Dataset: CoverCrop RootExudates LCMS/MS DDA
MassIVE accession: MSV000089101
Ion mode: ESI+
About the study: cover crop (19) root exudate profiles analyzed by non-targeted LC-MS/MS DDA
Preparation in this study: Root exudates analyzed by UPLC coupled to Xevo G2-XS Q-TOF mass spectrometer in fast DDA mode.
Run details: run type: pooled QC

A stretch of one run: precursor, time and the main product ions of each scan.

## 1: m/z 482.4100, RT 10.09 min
443.210(100%)|401.187(13%)|377.009(11%)|442.266(10%)|100.109(8%)|362.188(8%)|289.099(7%)|453.277(7%)|72.091(7%)|410.300(7%)|446.261(6%)|137.136(6%)|276.111(6%)|367.195(6%)|307.229(6%)|361.050(6%)|85.102(6%)|432.781(6%)

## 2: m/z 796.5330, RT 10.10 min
714.311(100%)|754.911(65%)|274.114(30%)|715.304(28%)|716.001(20%)|712.242(19%)|210.085(18%)|757.314(17%)|580.209(17%)|756.296(16%)|675.381(15%)|715.356(15%)|371.148(14%)|737.329(14%)|756.322(14%)|769.424(14%)|235.159(13%)|339.214(13%)

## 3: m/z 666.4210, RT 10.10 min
184.073(100%)|666.415(20%)|185.084(3%)

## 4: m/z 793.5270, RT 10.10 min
793.532(100%)|230.148(5%)|713.318(3%)|735.376(2%)|753.238(1%)|444.208(1%)|593.755(1%)|712.995(1%)|713.353(1%)|405.136(1%)|446.960(1%)|427.173(1%)|701.168(1%)|443.338(1%)|542.329(1%)|734.278(1%)|747.459(1%)|771.411(1%)

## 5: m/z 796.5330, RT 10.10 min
796.543(100%)|715.323(11%)|714.316(10%)|732.012(7%)|714.335(7%)|533.707(5%)|344.232(5%)|372.175(4%)|601.148(4%)|296.092(4%)|780.506(4%)|564.672(3%)|426.140(3%)|505.076(3%)|516.533(3%)|562.059(3%)|767.984(3%)|481.266(3%)

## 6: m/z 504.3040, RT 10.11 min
383.127(100%)|424.156(93%)|381.132(56%)|422.144(40%)|211.087(32%)|381.114(31%)|171.088(30%)|380.126(29%)|210.087(22%)|315.130(21%)|395.220(20%)|413.227(19%)|235.158(18%)|321.179(17%)|381.099(16%)|423.198(16%)|174.128(15%)|271.133(15%)

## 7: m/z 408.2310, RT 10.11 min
327.811(100%)|367.231(79%)|322.344(75%)|111.085(72%)|294.841(56%)|289.155(53%)|349.302(53%)|280.178(49%)|119.086(47%)|159.119(47%)|197.137(47%)|105.070(46%)|140.007(46%)|145.098(46%)|210.185(44%)|334.172(44%)|377.200(44%)|93.070(42%)

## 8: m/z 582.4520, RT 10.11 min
543.030(100%)|133.088(97%)|371.170(75%)|227.199(66%)|543.296(45%)|542.273(43%)|565.433(42%)|577.949(42%)|436.220(40%)|117.065(37%)|265.181(37%)|324.254(37%)|439.275(37%)|483.230(37%)|161.893(35%)|500.402(35%)|294.209(34%)|405.194(34%)

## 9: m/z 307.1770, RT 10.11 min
163.064(100%)|182.999(93%)|267.161(89%)|131.093(72%)|158.063(66%)|266.067(63%)|201.156(59%)|219.206(59%)|230.861(59%)|279.201(55%)|173.137(53%)|225.084(53%)|248.153(49%)|257.231(49%)|139.985(47%)|150.046(47%)|172.925(47%)|226.122(47%)

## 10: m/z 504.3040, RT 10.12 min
383.120(100%)|381.116(70%)|424.158(34%)|422.158(25%)|381.146(23%)|424.134(20%)|321.190(15%)|210.095(14%)|317.200(13%)|422.149(10%)|232.084(9%)|423.144(8%)|422.126(8%)|487.358(8%)|324.325(8%)|235.067(7%)|382.125(7%)|326.267(7%)

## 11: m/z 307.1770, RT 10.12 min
166.080(100%)|225.082(66%)|163.070(64%)|223.136(52%)|303.070(43%)|192.088(38%)|266.245(38%)|176.079(35%)|95.093(33%)|200.120(33%)|202.173(31%)|117.074(27%)|129.067(27%)|161.137(27%)|143.089(26%)|257.234(26%)|289.271(26%)|111.050(24%)

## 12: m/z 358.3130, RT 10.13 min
280.023(100%)|165.045(86%)|243.116(84%)|226.140(77%)|313.160(72%)|215.038(65%)|168.088(63%)|293.025(60%)|317.188(58%)|318.228(58%)|327.119(56%)|116.073(53%)|272.251(53%)|171.114(51%)|224.041(51%)|340.060(49%)|243.047(47%)|247.210(47%)

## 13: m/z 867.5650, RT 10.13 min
867.571(100%)|803.863(18%)|437.256(12%)|673.919(8%)|669.292(8%)|676.882(8%)|768.508(7%)|335.306(7%)|585.304(6%)|706.351(6%)|566.044(6%)|747.403(6%)|438.321(6%)|589.849(6%)|102.072(5%)|824.433(5%)|835.969(5%)|337.271(5%)

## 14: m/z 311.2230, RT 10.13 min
137.138(100%)|95.087(66%)|239.086(61%)|95.075(57%)|81.075(50%)|121.106(50%)|226.259(36%)|279.128(36%)|203.075(33%)|191.166(32%)|97.026(31%)|278.199(31%)|186.052(30%)|236.070(28%)|242.122(28%)|172.989(27%)|295.184(27%)|294.138(26%)

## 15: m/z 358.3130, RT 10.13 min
317.185(100%)|183.126(66%)|212.049(40%)|107.075(35%)|326.120(34%)|201.115(30%)|87.031(29%)|319.065(29%)|231.203(26%)|96.997(25%)|219.053(24%)|147.114(23%)|202.149(23%)|217.860(23%)|264.054(23%)|331.206(23%)|159.015(22%)|222.073(22%)

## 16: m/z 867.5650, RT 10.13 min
867.566(100%)|761.490(10%)|574.271(7%)|267.135(7%)|809.458(7%)|701.059(6%)|797.524(4%)|285.242(4%)|652.820(4%)|851.474(4%)|692.416(3%)|772.667(3%)|834.662(3%)|87.040(3%)|670.336(3%)|811.072(3%)|478.231(3%)|606.473(3%)

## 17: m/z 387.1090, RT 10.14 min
327.201(100%)|277.159(96%)|285.168(73%)|160.118(69%)|237.133(69%)|347.209(64%)|221.095(56%)|305.101(56%)|70.068(53%)|347.147(53%)|217.074(47%)|264.006(47%)|270.158(47%)|385.202(47%)|134.060(44%)|147.078(44%)|207.093(44%)|251.170(44%)

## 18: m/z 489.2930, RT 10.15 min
366.155(100%)|489.297(85%)|367.144(72%)|365.142(53%)|367.158(42%)|366.132(30%)|186.000(14%)|365.169(14%)|371.159(13%)|179.196(11%)|80.954(11%)|471.366(8%)|448.811(7%)|256.197(7%)|272.048(7%)|289.148(7%)|365.201(7%)|197.918(7%)

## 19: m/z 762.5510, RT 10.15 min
89.061(100%)|133.094(69%)|178.111(67%)|243.225(63%)|117.091(50%)|175.092(50%)|681.335(45%)|117.098(43%)|579.832(43%)|243.238(42%)|223.135(39%)|556.300(39%)|747.549(34%)|728.200(32%)|509.321(31%)|621.403(31%)|645.228(31%)|193.174(30%)

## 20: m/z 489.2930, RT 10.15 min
366.153(100%)|367.158(61%)|367.137(47%)|366.168(43%)|489.288(38%)|366.138(34%)|453.310(23%)|365.139(21%)|245.198(20%)|259.136(19%)|286.246(19%)|370.219(18%)|365.152(16%)|449.164(14%)|173.137(14%)|237.132(14%)|263.092(13%)|408.221(13%)

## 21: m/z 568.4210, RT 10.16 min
202.107(100%)|529.002(91%)|527.263(66%)|341.316(62%)|355.297(60%)|528.324(60%)|317.955(59%)|509.351(55%)|342.315(51%)|266.122(48%)|386.057(47%)|551.393(45%)|296.156(43%)|463.252(43%)|501.134(40%)|417.289(39%)|82.071(38%)|207.067(38%)

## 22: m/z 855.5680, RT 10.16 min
855.562(100%)|173.089(10%)|577.966(8%)|838.424(8%)|721.676(5%)|757.311(5%)|773.984(5%)|649.199(5%)|795.553(5%)|531.150(4%)|698.264(4%)|524.282(4%)|706.382(4%)|852.423(4%)|133.084(4%)|697.331(4%)|541.156(4%)|756.289(4%)

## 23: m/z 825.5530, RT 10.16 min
825.551(100%)|377.769(6%)|269.114(5%)|797.001(5%)|386.343(4%)|733.346(4%)|786.211(4%)|581.612(3%)|716.880(3%)|818.423(3%)|743.215(3%)|601.412(3%)|689.313(3%)|414.312(3%)|698.361(3%)|59.059(3%)|458.795(3%)|617.295(3%)

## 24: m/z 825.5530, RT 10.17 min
825.555(100%)|344.145(7%)|789.286(7%)|158.060(6%)|186.078(6%)|372.131(6%)|725.051(5%)|781.021(5%)|221.148(4%)|614.614(4%)|643.377(4%)|540.296(4%)|393.232(3%)|554.167(3%)|748.404(3%)|746.453(3%)|726.832(3%)|784.333(3%)

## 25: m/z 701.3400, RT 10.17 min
133.091(100%)|335.129(76%)|655.387(73%)|244.039(69%)|110.133(60%)|478.419(60%)|638.749(60%)|417.282(56%)|371.150(55%)|601.303(53%)|531.305(45%)|432.203(44%)|371.169(42%)|659.902(42%)|408.257(38%)|335.152(36%)|486.197(36%)|611.314(36%)

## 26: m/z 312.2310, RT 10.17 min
250.113(100%)|296.160(71%)|225.086(60%)|115.057(50%)|155.890(47%)|295.149(45%)|95.088(43%)|121.064(40%)|183.926(39%)|209.092(34%)|272.256(33%)|119.090(30%)|185.133(30%)|83.088(29%)|148.086(29%)|215.139(29%)|253.125(29%)|189.125(27%)

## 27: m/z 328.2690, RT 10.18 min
187.113(100%)|213.132(65%)|271.233(38%)|133.105(37%)|205.112(29%)|171.077(27%)|209.144(25%)|158.099(24%)|115.959(23%)|181.097(22%)|284.227(22%)|160.113(21%)|169.063(21%)|258.080(21%)|272.234(21%)|288.234(21%)|289.152(20%)|202.133(19%)

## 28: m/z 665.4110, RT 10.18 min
557.346(100%)|609.401(100%)|611.437(98%)|248.262(95%)|437.003(95%)|646.229(92%)|371.166(68%)|292.127(55%)|542.180(52%)|424.690(47%)|275.244(45%)|635.685(43%)|301.096(40%)|585.100(38%)|498.039(37%)|563.270(37%)|608.342(37%)|253.184(35%)

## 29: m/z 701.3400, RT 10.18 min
701.331(100%)|309.137(84%)|408.736(46%)|528.377(44%)|180.073(37%)|490.321(32%)|59.055(31%)|409.190(31%)|498.850(29%)|522.279(29%)|683.464(29%)|661.186(28%)|406.165(27%)|257.115(27%)|388.156(27%)|371.168(25%)|303.171(24%)|699.274(24%)

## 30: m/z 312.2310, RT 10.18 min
239.092(100%)|185.130(98%)|251.192(89%)|225.077(73%)|254.139(73%)|284.235(71%)|189.012(64%)|280.126(62%)|143.095(60%)|165.170(60%)|210.923(60%)|214.165(57%)|95.089(55%)|117.068(51%)|294.228(51%)|249.123(46%)|185.123(42%)|177.023(42%)

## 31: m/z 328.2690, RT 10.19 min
187.114(100%)|269.199(10%)|157.075(10%)|83.089(10%)|234.053(8%)|121.072(7%)|75.033(7%)|151.074(7%)|227.135(6%)|145.071(6%)|201.028(5%)|283.186(5%)|159.107(5%)|160.125(5%)|230.160(5%)|121.066(5%)|314.120(5%)|255.142(4%)

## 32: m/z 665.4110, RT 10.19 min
491.233(100%)|603.300(97%)|625.398(92%)|476.276(89%)|624.889(87%)|402.229(84%)|475.779(78%)|339.264(76%)|539.057(73%)|308.924(68%)|383.175(68%)|452.383(68%)|637.177(68%)|197.136(65%)|505.833(65%)|555.246(65%)|656.846(62%)|372.199(59%)

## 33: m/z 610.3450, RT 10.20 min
437.240(100%)|610.350(94%)|524.427(58%)|387.194(47%)|483.190(37%)|465.225(34%)|327.165(30%)|462.901(30%)|524.442(30%)|501.120(29%)|349.217(28%)|453.321(25%)|455.241(24%)|443.363(23%)|388.201(22%)|405.219(22%)|469.268(22%)|350.753(21%)

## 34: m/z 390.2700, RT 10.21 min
279.187(100%)|289.211(80%)|349.167(74%)|192.062(65%)|175.113(59%)|278.166(57%)|303.126(54%)|345.210(54%)|165.047(52%)|288.188(52%)|373.275(52%)|386.009(52%)|149.026(50%)|249.123(50%)|135.948(48%)|251.189(48%)|289.227(48%)|247.063(46%)

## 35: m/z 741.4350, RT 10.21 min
741.445(100%)|347.238(12%)|467.202(11%)|719.407(9%)|476.327(9%)|697.450(8%)|489.048(7%)|724.401(7%)|573.694(7%)|529.403(6%)|730.540(6%)|315.172(6%)|416.199(6%)|700.935(5%)|725.269(5%)|185.124(5%)|360.180(5%)|419.846(5%)

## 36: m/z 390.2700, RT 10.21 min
221.115(100%)|349.231(80%)|177.018(69%)|121.101(67%)|177.063(67%)|175.151(62%)|205.792(60%)|344.226(56%)|351.194(56%)|133.101(53%)|175.116(53%)|250.187(53%)|241.963(51%)|215.142(47%)|262.913(47%)|149.014(44%)|167.117(44%)|225.092(44%)

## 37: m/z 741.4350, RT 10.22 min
698.447(100%)|371.181(74%)|529.194(74%)|733.843(66%)|181.103(36%)|342.939(34%)|510.707(34%)|335.132(33%)|659.357(33%)|719.425(33%)|536.348(31%)|644.207(31%)|674.914(31%)|556.400(29%)|695.249(29%)|148.009(28%)|700.353(28%)|423.198(27%)

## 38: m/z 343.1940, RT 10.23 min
303.099(100%)|302.244(84%)|143.094(79%)|187.118(45%)|200.159(36%)|243.053(33%)|107.095(30%)|302.080(28%)|195.068(27%)|300.176(27%)|114.091(24%)|117.071(24%)|218.150(24%)|223.151(24%)|236.164(24%)|300.347(24%)|173.098(23%)|173.150(23%)

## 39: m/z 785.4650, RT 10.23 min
785.474(100%)|616.308(7%)|233.081(5%)|699.038(5%)|210.153(5%)|708.310(5%)|554.223(4%)|727.487(4%)|173.105(4%)|781.444(4%)|457.250(4%)|571.229(4%)|617.794(4%)|621.258(3%)|133.091(3%)|745.523(3%)|770.707(3%)|467.204(3%)

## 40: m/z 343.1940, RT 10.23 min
217.195(100%)|302.255(80%)|145.089(42%)|152.123(42%)|147.096(39%)|156.054(39%)|197.106(34%)|341.315(34%)|218.132(33%)|85.069(28%)|265.132(28%)|111.117(27%)|157.096(27%)|226.989(27%)|134.079(25%)|215.130(25%)|239.029(25%)|159.128(24%)

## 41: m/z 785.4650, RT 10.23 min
785.454(100%)|397.144(20%)|728.479(19%)|263.195(15%)|701.046(15%)|130.071(14%)|658.371(14%)|481.173(13%)|778.213(13%)|237.164(13%)|657.111(13%)|343.158(11%)|175.130(11%)|302.148(10%)|455.233(10%)|467.205(10%)|483.182(10%)|742.455(10%)

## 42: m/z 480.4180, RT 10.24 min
188.163(100%)|398.364(40%)|188.174(26%)|270.243(23%)|82.079(21%)|153.133(19%)|165.138(19%)|224.113(18%)|461.269(12%)|398.383(11%)|127.085(11%)|399.374(11%)|152.142(11%)|256.231(10%)|271.252(10%)|313.197(10%)|123.119(10%)|170.167(10%)

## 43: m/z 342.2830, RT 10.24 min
301.078(100%)|302.246(100%)|202.112(64%)|224.167(39%)|163.147(35%)|191.140(31%)|109.999(30%)|176.155(28%)|277.296(28%)|223.065(27%)|262.024(27%)|116.965(26%)|220.032(25%)|228.094(25%)|265.151(25%)|302.099(24%)|325.272(24%)|93.007(22%)

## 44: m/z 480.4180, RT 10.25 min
188.168(100%)|398.360(27%)|170.152(24%)|398.374(24%)|399.375(17%)|170.162(13%)|174.151(10%)|408.987(9%)|189.168(8%)|356.965(7%)|355.075(7%)|371.166(7%)|422.403(7%)|439.258(7%)|321.177(6%)|256.965(6%)|175.131(5%)|353.112(5%)

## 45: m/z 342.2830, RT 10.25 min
301.075(100%)|256.185(34%)|199.117(32%)|85.069(31%)|153.044(28%)|211.209(28%)|302.254(22%)|93.981(20%)|302.077(20%)|263.162(17%)|176.062(14%)|185.143(14%)|270.235(14%)|83.047(13%)|111.047(13%)|242.844(13%)|280.172(13%)|321.210(12%)

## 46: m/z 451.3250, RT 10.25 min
371.167(100%)|114.057(37%)|253.166(18%)|96.086(15%)|437.806(12%)|205.121(12%)|369.334(10%)|391.316(10%)|268.182(10%)|161.128(9%)|313.288(9%)|374.332(9%)|412.243(9%)|430.258(8%)|353.299(7%)|311.085(7%)|313.139(7%)|370.146(7%)

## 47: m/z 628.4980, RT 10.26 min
311.298(100%)|243.156(30%)|243.165(27%)|532.515(22%)|312.295(11%)|488.239(11%)|244.157(9%)|371.175(9%)|480.686(9%)|270.103(8%)|331.911(8%)|457.068(8%)|396.325(8%)|135.122(7%)|170.203(7%)|199.056(7%)|473.190(7%)|569.347(7%)

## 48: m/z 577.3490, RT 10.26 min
312.868(100%)|158.095(69%)|424.978(58%)|488.397(55%)|537.158(53%)|321.210(41%)|537.452(41%)|202.046(38%)|304.094(36%)|340.147(36%)|358.435(34%)|452.166(34%)|97.060(33%)|170.119(33%)|548.347(33%)|113.112(31%)|353.165(31%)|389.256(31%)

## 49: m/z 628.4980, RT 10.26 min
243.160(100%)|628.492(69%)|415.277(68%)|311.297(65%)|243.178(58%)|244.170(46%)|599.198(37%)|433.721(34%)|442.366(33%)|387.126(27%)|389.025(26%)|593.445(24%)|601.314(24%)|618.913(23%)|312.298(22%)|593.483(22%)|350.233(21%)|591.364(21%)

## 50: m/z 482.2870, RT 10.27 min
441.306(100%)|239.152(87%)|330.171(67%)|424.764(57%)|217.158(54%)|407.208(50%)|221.194(47%)|265.178(46%)|351.140(45%)|103.037(41%)|300.189(41%)|333.202(38%)|158.094(37%)|177.111(37%)|245.229(37%)|393.688(37%)|371.124(36%)|109.107(34%)

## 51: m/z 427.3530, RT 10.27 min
371.161(100%)|275.126(64%)|254.260(60%)|142.126(52%)|254.250(50%)|371.177(48%)|156.959(47%)|97.041(42%)|336.660(40%)|387.193(40%)|71.087(35%)|156.178(31%)|369.290(30%)|387.288(30%)|135.122(29%)|251.110(29%)|371.130(29%)|388.228(29%)

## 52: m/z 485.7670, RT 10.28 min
442.246(100%)|439.963(69%)|202.970(67%)|220.969(67%)|479.264(59%)|365.151(57%)|422.215(51%)|346.165(40%)|119.956(36%)|445.331(36%)|89.064(35%)|134.060(34%)|228.129(34%)|357.167(34%)|445.293(33%)|463.257(33%)|248.153(30%)|363.165(30%)

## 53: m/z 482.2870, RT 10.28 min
133.082(100%)|379.967(76%)|338.685(65%)|437.243(57%)|151.094(56%)|167.069(56%)|401.962(56%)|150.099(54%)|175.138(52%)|463.237(52%)|283.099(50%)|451.241(50%)|133.090(49%)|151.048(48%)|273.734(48%)|407.184(48%)|257.148(46%)|442.302(46%)

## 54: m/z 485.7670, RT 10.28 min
371.162(100%)|102.075(64%)|229.104(46%)|321.224(35%)|365.148(32%)|387.140(32%)|93.072(30%)|252.253(30%)|420.788(30%)|305.225(29%)|377.224(26%)|283.168(25%)|351.187(25%)|244.138(24%)|342.831(24%)|220.956(23%)|202.965(22%)|443.312(22%)

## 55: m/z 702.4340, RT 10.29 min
371.169(100%)|661.305(63%)|628.838(49%)|663.404(45%)|480.269(41%)|566.093(40%)|89.061(38%)|688.386(38%)|289.164(35%)|555.348(35%)|487.133(33%)|496.226(33%)|115.079(32%)|599.062(32%)|115.071(31%)|465.776(31%)|513.765(31%)|668.416(29%)

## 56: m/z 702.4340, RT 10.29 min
555.351(100%)|506.338(97%)|310.142(95%)|371.162(93%)|478.094(74%)|388.181(64%)|685.536(58%)|641.851(45%)|233.196(44%)|134.093(43%)|394.882(43%)|509.201(40%)|466.853(36%)|623.370(36%)|355.187(32%)|229.153(31%)|463.274(31%)|529.329(31%)

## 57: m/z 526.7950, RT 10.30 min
487.229(100%)|133.085(44%)|144.073(22%)|487.256(20%)|89.057(20%)|320.271(20%)|221.143(18%)|209.131(16%)|467.213(12%)|526.796(12%)|363.182(11%)|211.082(11%)|451.231(11%)|445.799(10%)|485.796(10%)|510.297(10%)|499.248(10%)|147.126(9%)

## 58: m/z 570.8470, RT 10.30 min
166.095(100%)|144.083(91%)|144.075(84%)|89.063(70%)|423.268(64%)|286.152(56%)|247.208(53%)|444.231(45%)|149.028(44%)|177.114(38%)|133.089(37%)|271.170(32%)|363.176(29%)|519.833(28%)|548.856(28%)|336.209(26%)|531.208(26%)|89.057(26%)

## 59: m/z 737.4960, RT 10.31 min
371.178(100%)|623.976(65%)|699.440(60%)|717.726(60%)|387.123(57%)|331.138(55%)|572.346(55%)|603.699(55%)|535.213(52%)|623.028(52%)|167.065(50%)|463.170(50%)|526.791(48%)|112.115(45%)|710.387(42%)|146.106(40%)|318.200(40%)|446.223(40%)

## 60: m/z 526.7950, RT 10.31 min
487.232(100%)|210.090(12%)|424.297(11%)|133.087(10%)|310.176(8%)|463.783(7%)|451.229(7%)|221.148(7%)|485.298(6%)|177.116(6%)|379.248(6%)|247.213(6%)|85.107(6%)|247.205(5%)|121.067(5%)|144.075(5%)|341.193(5%)|144.081(5%)
